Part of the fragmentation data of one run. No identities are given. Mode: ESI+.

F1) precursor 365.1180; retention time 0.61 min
85.0290 2
100.0766 3
151.0407 3
185.0425 22
192.0356 2
203.0526 48
204.0295 3
215.0263 6
235.1474 2
263.0108 3
365.1142 100

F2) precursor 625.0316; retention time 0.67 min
96.9574 30
190.9634 24
197.0129 12
201.0094 5
208.9737 63
215.0226 23
219.0215 15
222.9892 91
223.9954 5
226.9885 11
234.9565 11
240.9996 80
244.9994 9
248.9679 35
252.9670 12
263.0116 16
266.9787 100
267.9851 6
281.0359 5
284.9891 85
360.9893 11
365.0179 51
379.0013 12
393.0163 11
418.9898 21
437.0011 59
438.0052 9
455.0174 16

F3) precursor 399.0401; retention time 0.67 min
129.0560 16
157.0368 18
159.0504 61
173.0136 29
177.0635 24
185.0326 28
186.9919 24
187.0215 16
201.0076 26
203.0398 38
205.0053 18
216.9955 17
219.0213 36
225.0645 19
231.0116 28
237.0308 19
244.9971 69
247.0338 18
263.0073 100
279.0395 17
281.1488 66
282.1573 18
297.0453 25
305.0193 18
315.0603 16
323.0313 22
367.0166 26
369.0114 26

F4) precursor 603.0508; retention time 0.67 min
155.0016 8
157.0173 5
173.0122 15
175.0279 11
182.9963 6
186.9914 13
201.0070 46
205.0020 7
219.0178 66
220.0211 5
226.9857 7
237.0281 11
244.9967 70
246.0000 7
263.0072 100
264.0104 9
281.0175 4
327.0386 4
371.0286 8
397.0080 4
415.0183 42
416.0215 7
433.0291 5

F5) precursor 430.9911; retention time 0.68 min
90.9478 40
104.9634 71
122.9740 38
132.9582 26
144.9603 23
150.9711 15
158.9760 16
170.9739 51
172.9898 66
173.0120 19
178.0499 22
184.9532 31
187.0058 21
188.9845 34
198.9718 23
201.0101 42
202.9637 23
216.9796 100
219.0178 65
239.0042 20
242.9587 23
244.9967 67
252.0544 17
263.0072 92
266.9949 34
296.9692 18
310.9843 30
415.0183 16

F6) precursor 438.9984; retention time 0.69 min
80.9460 5
116.9664 16
130.9819 48
139.0045 6
144.9976 100
145.9979 9
153.0201 6
196.9929 20
211.0084 14
220.9926 18
224.9884 9
239.0030 21
250.9664 21
251.9711 5
264.9820 71
265.9840 13
266.9844 8
268.9770 21
282.9925 60
283.9957 12
284.9958 6

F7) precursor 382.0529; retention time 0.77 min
104.0179 4
135.1166 5
138.0565 6
147.0453 17
175.0998 4
204.1020 100
382.0557 35

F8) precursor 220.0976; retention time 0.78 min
84.9602 5
85.0285 18
90.9767 50
91.0550 5
97.0295 5
98.9755 20
99.0449 4
116.9872 15
119.0492 21
135.0457 4
136.0411 11
144.0819 4
158.9967 31
163.0390 86
164.0365 74
165.0396 4
174.9871 3
176.1085 4
177.0071 19
178.1253 26
196.9429 15
197.9870 4
220.0971 100

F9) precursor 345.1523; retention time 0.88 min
136.0394 5
137.0437 1
138.0569 3
164.0344 24
165.0380 8
165.0908 2
166.0504 7
170.0273 9
182.0472 2
183.1003 2
194.0469 1
196.0455 6
203.0527 4
210.0222 5
242.0486 7
345.1524 100

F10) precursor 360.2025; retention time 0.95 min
85.0292 32
96.9378 6
97.0294 9
100.8787 6
105.0482 6
127.0403 27
127.9281 6
145.0513 26
164.0342 49
168.2108 6
180.0316 36
182.0457 13
203.0567 9
220.0840 14
260.1171 58
314.8899 7
317.1249 29
360.2037 100

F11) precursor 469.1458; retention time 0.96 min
138.0549 14
140.0682 100
166.0499 14
196.0618 4
258.0795 9

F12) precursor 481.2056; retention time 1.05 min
140.0697 16
259.1237 5
277.1291 55
278.1358 9
302.1251 31
319.1512 100
320.1584 21
345.8056 5
376.8536 5

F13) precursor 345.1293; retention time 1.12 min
85.0291 40
102.0924 100
123.1192 15
132.0459 72
136.0773 20
174.8802 15
184.0316 15
232.9309 23
259.1223 29
279.0787 19
284.1176 15
302.1283 36
327.1220 18

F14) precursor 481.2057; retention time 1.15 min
100.8864 5
135.9308 5
147.8419 5
201.8463 5
213.1478 6
218.8559 5
277.1339 54
302.1295 29
319.1512 100
320.1592 22
481.2057 35

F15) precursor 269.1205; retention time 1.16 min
147.0440 58
148.0474 21
149.0497 11
204.1020 100
205.1054 45
206.1079 32
207.1102 4

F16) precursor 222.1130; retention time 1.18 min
84.9607 6
91.0553 18
93.0706 7
102.9491 5
113.9639 27
119.0506 56
131.9762 16
135.0458 17
137.9658 8
141.9588 35
153.9609 8
155.9748 87
156.9847 31
159.9474 7
159.9715 37
163.0416 33
163.0771 6
165.0565 14
174.9957 7
176.9831 28
177.9564 66
178.1252 45
179.1274 6
194.9934 6
199.9997 35
200.9725 76
218.9320 6
222.1164 100

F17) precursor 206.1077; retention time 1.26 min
84.9598 6
147.0441 33
148.0474 100
149.0496 18
166.0499 7
206.1079 37

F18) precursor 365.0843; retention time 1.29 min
90.9773 25
136.0633 25
175.1805 7
180.0890 7
185.0422 100
203.0336 9
239.0218 7
323.0688 12
347.0957 26

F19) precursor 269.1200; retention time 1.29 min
147.0441 55
148.0474 19
149.0498 11
204.1021 100
205.1054 41
206.1079 33
207.1102 4

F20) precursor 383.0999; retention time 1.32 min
138.0565 9
147.0460 8
185.0424 31
204.1019 64
205.1064 5
221.0458 12
261.0907 8
323.0523 4
323.0872 100
324.0897 15
338.0866 24

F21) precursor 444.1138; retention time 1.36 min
196.0462 18
208.0606 100
209.0674 18
219.0213 14
237.0314 6
269.0614 4
273.0310 6
282.0651 15
291.0406 6
417.0766 6

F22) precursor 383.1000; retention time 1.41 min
138.0567 10
140.0700 8
185.0421 34
221.0429 18
295.0969 9
323.0520 5
323.0874 100
324.0914 19
338.0867 25
339.0962 7
351.0881 4

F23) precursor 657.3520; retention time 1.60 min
112.1132 14
129.1401 14
147.0442 100
148.0495 6
203.1199 6
204.1054 29
275.1782 9
537.3017 6
657.3486 82

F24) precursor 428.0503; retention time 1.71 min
84.9605 9
210.0103 6
222.0072 18
224.0231 20
240.0180 100
241.0243 8
242.0368 8
258.0281 26
264.0221 11
265.0550 6
267.1242 10
280.0129 33
282.0322 8
298.0228 35
322.0231 29
323.0317 6
340.0339 21

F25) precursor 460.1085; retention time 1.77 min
140.0684 6
196.0607 6
224.0354 5
224.0556 100
225.0590 16
298.0549 16

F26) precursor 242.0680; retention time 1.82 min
81.0706 5
84.0450 9
86.0973 13
98.9763 9
102.0924 11
116.9869 5
134.9980 4
138.0561 9
158.9978 7
165.0436 4
166.0500 20
168.0669 4
181.0365 15
194.0107 10
196.0604 55
197.0666 5
197.1285 15
209.0324 36
224.0554 100
225.0583 16

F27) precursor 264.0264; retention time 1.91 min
81.0344 4
85.0295 4
86.0611 5
87.0450 4
94.8746 4
95.0867 4
97.0290 6
98.9758 6
116.0714 10
116.9871 4
120.0817 7
123.1186 5
132.9825 4
147.0441 48
147.0806 38
158.9978 9
162.9933 6
177.0566 8
187.0780 9
192.0471 4
204.1020 100
205.0066 6
205.0882 5
219.0194 8
237.0299 6
237.9130 5
258.2785 5
261.0309 6

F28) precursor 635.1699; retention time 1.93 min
185.0425 5
248.0528 20
264.0745 4
380.0958 6
410.1059 100
411.1092 24

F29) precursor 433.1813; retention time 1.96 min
154.0504 18
166.0521 38
177.0548 19
178.0609 12
180.0668 4
194.0452 38
208.0606 100
209.0667 17
212.0573 5
226.0746 21
274.0070 4

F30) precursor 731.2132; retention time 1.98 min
150.0550 10
166.0499 17
178.0499 100
179.0533 10
194.0448 21
196.0605 27
212.0553 8

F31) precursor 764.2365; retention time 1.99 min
85.0285 4
138.0549 4
166.0499 90
167.0534 7
194.0448 100
195.0483 11
212.0553 68
213.0587 7

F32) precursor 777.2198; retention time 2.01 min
110.0601 4
123.0440 4
137.0471 5
153.0544 5
166.0499 86
167.0533 8
181.0368 12
194.0448 100
195.0484 11
196.0604 58
197.0638 7
212.0553 39
224.0554 96
225.0592 12
242.0658 23

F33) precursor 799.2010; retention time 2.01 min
185.0420 87
186.0456 7
191.0551 15
203.0524 20
231.0475 51
232.0506 4
396.0901 16
426.1006 100
427.1039 21

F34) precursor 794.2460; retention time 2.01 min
85.0285 4
153.0544 5
166.0499 20
181.0368 11
194.0448 20
196.0604 64
197.0638 6
212.0553 12
224.0554 100
225.0592 13
242.0658 51
243.0690 7

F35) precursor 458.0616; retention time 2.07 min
84.9599 18
98.9756 15
116.9870 10
128.9875 9
158.9985 10
162.9919 15
177.0101 9
219.0208 13
226.0423 12
237.0318 15
252.0220 15
254.0336 100
255.0410 11
265.0264 8
268.0157 7
270.0284 56
272.0439 87
273.0516 9
282.0326 13
288.0389 21
292.0183 16
294.0281 91
295.0354 14
310.0238 17
312.0388 75
313.0475 12
328.0367 9
352.0381 11

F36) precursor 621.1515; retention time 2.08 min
84.0816 8
166.0512 6
184.1695 47
185.0422 100
186.0481 10
203.0529 16
231.0266 5
231.0474 71
232.0534 4
266.9870 11
396.0902 77
397.1001 10

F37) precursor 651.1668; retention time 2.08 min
178.0522 4
185.0420 71
191.0583 14
203.0549 15
209.9869 8
231.0476 40
232.0517 4
239.9985 4
266.9854 5
337.0885 46
338.0970 4
426.1013 100
427.1108 15
488.1255 7
489.1405 5
556.7145 4

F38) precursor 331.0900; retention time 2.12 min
84.9598 58
102.9703 11
134.0213 14
160.0392 6
187.0242 10
188.0318 9
194.0126 7
198.0073 9
208.9997 27
212.0233 7
223.0322 4
224.0232 24
227.0102 19
236.0037 10
240.0179 12
242.0336 7
248.0036 4
250.0021 49
251.0064 4
255.0740 15
257.0894 9
258.0283 9
263.9983 5
268.0126 100
269.0159 7
286.0229 32
301.0788 5
304.0330 5

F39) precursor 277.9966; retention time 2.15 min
84.9598 100
86.0965 10
102.9703 23
120.9808 9
192.0632 4
220.0582 4
240.0179 4
248.0529 12
277.9964 4

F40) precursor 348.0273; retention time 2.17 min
90.9477 6
95.0492 8
128.9633 7
136.0395 6
151.9795 16
164.0342 11
169.9923 6
181.9898 35
209.9848 100
210.9874 11
212.0010 18
212.9849 16
221.9850 20
222.9567 6
225.9799 10
230.9950 6
237.9795 21
239.9961 38
241.0018 6
243.9787 7
255.9901 40
265.9743 37
266.9769 6
268.0170 7
283.9844 11
285.9856 9
307.0002 20
325.0120 11

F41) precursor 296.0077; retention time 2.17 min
84.9598 100
102.9702 22
120.9808 9
135.0443 6
200.0298 24
201.0372 5
232.9278 8
240.0172 4
246.0348 7
250.9371 4
256.0193 53
274.0299 11
277.9971 13
296.0070 26

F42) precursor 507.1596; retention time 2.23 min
256.0846 4
271.1074 100
272.1107 20
287.1022 28
507.1603 9

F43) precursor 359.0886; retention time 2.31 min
161.0984 6
197.0787 6
257.0919 19
285.0863 5
313.0811 100
314.0845 23
341.0769 23
342.0793 6

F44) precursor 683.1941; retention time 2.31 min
204.1053 15
257.0946 5
313.0811 100
314.0843 20
341.0771 70
342.0864 15
359.0872 27
360.0981 6

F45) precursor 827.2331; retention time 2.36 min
83.0105 5
95.0104 11
96.0182 14
97.0261 13
113.0209 15
114.0291 6
125.0209 12
127.0366 11
128.0445 11
141.0522 14
156.0393 5
157.0472 17
158.0551 9
169.0471 24
185.0421 33
186.0496 12
218.0418 5
230.0424 13
231.0475 30
246.0371 27
260.0526 8
277.0554 5
379.0874 38
380.0917 9
409.0980 100
410.1029 30
440.1164 27
441.1203 5

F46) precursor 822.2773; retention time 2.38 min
153.0546 7
166.0499 32
181.0369 13
194.0448 10
196.0604 100
197.0638 10
224.0554 37
225.0621 11
226.0710 7
256.0814 23

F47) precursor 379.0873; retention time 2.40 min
83.0105 25
95.0104 56
96.0182 51
97.0261 65
107.0102 9
110.0340 9
111.0053 7
111.0418 9
113.0209 65
114.0294 10
125.0209 41
127.0366 51
128.0448 14
139.0366 13
141.0522 64
151.0368 8
155.0314 8
156.0397 8
157.0473 50
158.0556 9
168.0394 7
169.0471 100
170.0511 7
185.0424 9
186.0500 8
203.0534 9
216.0303 11
379.0887 23

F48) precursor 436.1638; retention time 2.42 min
137.0472 8
153.0566 8
181.0370 17
196.0605 100
197.0639 22
224.0555 18
225.0618 10

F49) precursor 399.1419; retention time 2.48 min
85.0290 21
86.0973 19
111.0450 47
126.0935 13
129.0562 60
145.0297 17
147.0662 40
177.0563 54
202.0630 100
219.0217 18
237.1104 94
330.1138 17
383.1555 25

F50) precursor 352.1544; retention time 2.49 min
85.0294 7
97.0656 1
98.9765 1
105.0127 1
105.0193 6
107.0502 5
109.0295 3
127.0404 7
145.0514 1
191.0725 1
230.1402 12
231.0834 2
249.0935 5
255.0072 2
259.0764 2
265.0641 2
265.0897 8
274.7184 1
277.0858 28
278.0938 6
281.1336 1
288.0427 2
295.0999 5
322.1456 11
323.1496 2
334.1438 22
335.1524 6
352.1541 100

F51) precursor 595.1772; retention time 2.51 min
121.0294 6
151.0407 7
177.0556 5
209.0842 14
227.0833 5
255.0794 6
256.0887 27
259.1109 6
287.1018 100
288.1098 18
535.1518 29
536.1693 5

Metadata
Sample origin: Zea mays
Instrument: Q-Exactive
Preparation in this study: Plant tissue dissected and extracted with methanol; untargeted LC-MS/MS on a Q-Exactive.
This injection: treatment: untreated control; material: corn plant tissue; extract: methanol
Data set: Corn-Bacillus Interaction V
